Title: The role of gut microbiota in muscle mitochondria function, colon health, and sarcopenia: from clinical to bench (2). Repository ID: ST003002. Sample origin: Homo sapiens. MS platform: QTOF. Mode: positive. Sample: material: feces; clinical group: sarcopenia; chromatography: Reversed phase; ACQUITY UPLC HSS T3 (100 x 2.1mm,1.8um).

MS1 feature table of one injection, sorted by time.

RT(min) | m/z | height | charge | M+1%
6.48 | 315.170 | 1.1e3 | 1 | 30
6.48 | 294.137 | 5.1e2 | - | -
6.48 | 611.283 | 4.0e2 | - | -
6.51 | 587.285 | 4.8e2 | - | -
6.51 | 613.297 | 4.4e2 | - | -
6.52 | 241.180 | 5.6e2 | - | -
6.53 | 468.368 | 3.1e2 | - | -
6.54 | 302.215 | 9.2e2 | - | -
6.54 | 347.182 | 2.8e2 | - | -
6.58 | 422.242 | 9.9e2 | - | -
6.58 | 444.225 | 5.6e2 | - | -
6.58 | 365.277 | 1.2e3 | - | -
6.58 | 307.189 | 4.2e2 | - | -
6.59 | 544.303 | 6.8e2 | - | -
6.60 | 263.162 | 4.5e2 | - | -
6.60 | 486.258 | 3.2e2 | - | -
6.60 | 296.230 | 3.0e2 | - | -
6.61 | 328.248 | 8.0e2 | - | -
6.61 | 387.358 | 4.6e2 | - | -
6.62 | 193.159 | 9.0e2 | - | -
6.62 | 313.237 | 5.9e2 | - | -
6.62 | 109.101 | 4.3e2 | - | -
6.63 | 423.321 | 8.1e2 | - | -
6.63 | 81.070 | 5.3e2 | - | -
6.63 | 445.303 | 5.0e2 | - | -
6.63 | 353.229 | 1.0e3 | - | -
6.63 | 175.148 | 7.1e2 | - | -
6.63 | 478.337 | 4.3e2 | - | -
6.63 | 361.284 | 2.5e2 | - | -
6.64 | 335.219 | 6.5e2 | - | -
6.64 | 211.169 | 6.2e2 | - | -
6.64 | 379.295 | 5.0e2 | - | -
6.64 | 475.265 | 4.4e2 | - | -
6.65 | 95.085 | 7.9e2 | - | -
6.65 | 223.169 | 6.4e2 | - | -
6.65 | 279.093 | 4.8e2 | - | -
6.66 | 187.064 | 2.3e2 | - | -
6.67 | 295.227 | 1.1e3 | - | -
6.68 | 221.153 | 2.7e2 | - | -
6.68 | 456.368 | 1.5e3 | 1 | 22
6.68 | 403.320 | 8.6e2 | - | -
6.68 | 899.654 | 7.8e2 | - | -
6.68 | 158.154 | 7.4e2 | - | -
6.68 | 385.310 | 7.2e2 | - | -
6.68 | 461.322 | 4.7e2 | - | -
6.69 | 360.237 | 3.1e2 | - | -
6.72 | 441.283 | 3.2e2 | - | -
6.73 | 367.207 | 3.5e2 | - | -
6.73 | 347.196 | 1.1e3 | - | -
6.73 | 157.974 | 3.2e2 | - | -
6.74 | 209.153 | 3.4e2 | - | -
6.74 | 239.163 | 3.0e2 | - | -
6.78 | 221.153 | 2.8e2 | - | -
6.78 | 371.363 | 1.2e3 | - | -
6.78 | 885.476 | 1.0e3 | 1 | 48
6.79 | 316.284 | 3.6e2 | - | -
6.80 | 211.169 | 2.6e2 | - | -
6.80 | 491.297 | 2.5e2 | - | -
6.81 | 333.203 | 9.2e2 | - | -
6.81 | 267.196 | 3.6e2 | - | -
6.83 | 449.253 | 1.1e3 | - | -
6.83 | 466.279 | 9.1e2 | - | -
6.83 | 369.224 | 4.6e2 | - | -
6.83 | 409.256 | 2.7e2 | - | -
6.84 | 229.140 | 2.7e2 | - | -
6.86 | 457.255 | 1.2e3 | - | -
6.86 | 435.273 | 5.9e2 | - | -
6.87 | 355.248 | 7.1e2 | - | -
6.87 | 377.230 | 5.0e2 | - | -
6.87 | 97.065 | 4.3e2 | - | -
6.87 | 225.148 | 3.8e2 | - | -
6.88 | 291.229 | 1.5e3 | - | -
6.89 | 107.967 | 3.1e2 | - | -
6.90 | 319.190 | 3.5e2 | - | -
6.90 | 367.208 | 2.9e2 | - | -
6.90 | 347.183 | 2.4e2 | - | -
6.91 | 277.178 | 3.8e2 | - | -
6.92 | 655.274 | 1.2e3 | 1 | 38
6.93 | 292.191 | 7.0e2 | - | -
6.93 | 562.409 | 3.7e2 | - | -
6.94 | 237.184 | 2.6e2 | - | -
6.96 | 346.258 | 8.9e2 | - | -
6.97 | 457.255 | 9.7e2 | 1 | 35
6.97 | 435.273 | 4.7e2 | - | -
6.98 | 298.274 | 8.0e2 | - | -
6.98 | 517.350 | 6.1e2 | - | -
6.98 | 369.347 | 4.3e2 | - | -
6.98 | 255.195 | 3.9e2 | - | -
6.98 | 280.263 | 3.9e2 | - | -
6.98 | 526.430 | 3.2e2 | - | -
6.99 | 287.139 | 5.3e2 | - | -
6.99 | 89.060 | 3.3e2 | - | -
6.99 | 325.199 | 2.5e2 | - | -
7.02 | 321.168 | 4.0e2 | - | -
7.02 | 535.269 | 3.3e2 | - | -
7.02 | 305.172 | 2.8e2 | - | -
7.03 | 289.190 | 5.3e2 | - | -
7.03 | 277.216 | 3.1e2 | - | -
7.03 | 240.987 | 2.9e2 | - | -
7.04 | 351.214 | 8.9e2 | - | -
